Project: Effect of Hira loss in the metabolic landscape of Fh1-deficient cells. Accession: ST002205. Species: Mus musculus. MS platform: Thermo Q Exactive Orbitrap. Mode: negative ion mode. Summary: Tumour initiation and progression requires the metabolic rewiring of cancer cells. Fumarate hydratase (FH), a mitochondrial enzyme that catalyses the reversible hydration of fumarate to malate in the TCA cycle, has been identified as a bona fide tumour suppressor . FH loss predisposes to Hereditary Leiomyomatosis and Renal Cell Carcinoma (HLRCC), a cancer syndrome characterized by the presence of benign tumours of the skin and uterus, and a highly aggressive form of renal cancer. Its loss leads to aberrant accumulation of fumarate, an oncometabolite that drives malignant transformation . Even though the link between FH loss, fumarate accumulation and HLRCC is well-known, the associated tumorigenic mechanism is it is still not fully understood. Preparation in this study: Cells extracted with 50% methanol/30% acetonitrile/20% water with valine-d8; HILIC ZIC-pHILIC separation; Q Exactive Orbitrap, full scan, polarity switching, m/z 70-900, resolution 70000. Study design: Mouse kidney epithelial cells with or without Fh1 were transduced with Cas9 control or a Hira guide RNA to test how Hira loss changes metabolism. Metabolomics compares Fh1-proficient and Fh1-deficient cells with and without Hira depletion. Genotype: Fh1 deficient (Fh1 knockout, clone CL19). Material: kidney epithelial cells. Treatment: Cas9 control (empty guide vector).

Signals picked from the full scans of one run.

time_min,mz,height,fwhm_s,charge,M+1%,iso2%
1.60,164.083,1.4e5,8,-,-,-
1.60,167.054,1.4e5,12,-,-,-
1.60,297.099,8.7e4,9,-,-,-
1.60,273.099,8.3e4,16,-,-,-
1.62,282.099,9.4e5,15,1,16,-
1.62,96.970,8.0e5,6,-,-,-
1.62,140.096,7.2e5,7,-,-,-
1.62,217.120,6.1e5,7,-,-,-
1.62,153.072,5.1e5,6,-,-,-
1.62,189.041,4.3e5,20,-,-,-
1.62,306.077,3.1e5,24,-,-,-
1.62,259.083,3.1e5,15,-,-,-
1.62,191.020,2.5e5,10,-,-,-
1.62,271.120,2.5e5,8,-,-,-
1.62,394.171,2.5e5,9,-,-,-
1.62,366.167,2.2e5,6,-,-,-
1.62,203.093,1.9e5,7,-,-,-
1.62,217.072,1.5e5,5,-,-,-
1.62,132.868,1.5e5,42,-,-,-
1.62,136.071,1.4e5,7,-,-,-
1.64,187.061,7.3e5,18,-,-,-
1.64,229.072,7.3e5,20,-,-,-
1.64,176.039,6.9e5,8,-,-,-
1.64,165.020,6.3e5,25,-,-,-
1.64,244.120,5.7e5,15,-,-,-
1.64,201.088,2.5e5,5,-,-,-
1.64,181.070,1.8e5,7,-,-,-
1.64,237.092,1.3e5,6,-,-,-
1.66,289.088,6.8e5,15,-,-,-
1.66,409.109,3.7e5,23,1,38,-
1.66,119.035,2.7e5,22,-,-,-
1.66,283.083,2.3e5,9,-,-,-
1.66,187.109,2.2e5,6,-,-,-
1.66,208.066,1.8e5,7,-,-,-
1.66,125.097,1.5e5,108,-,-,-
1.66,170.046,1.4e5,20,-,-,-
1.66,205.065,1.3e5,13,-,-,-
1.66,202.073,1.2e5,9,-,-,-
1.68,88.040,3.3e5,15,-,-,-
1.68,203.057,2.5e5,18,-,-,-
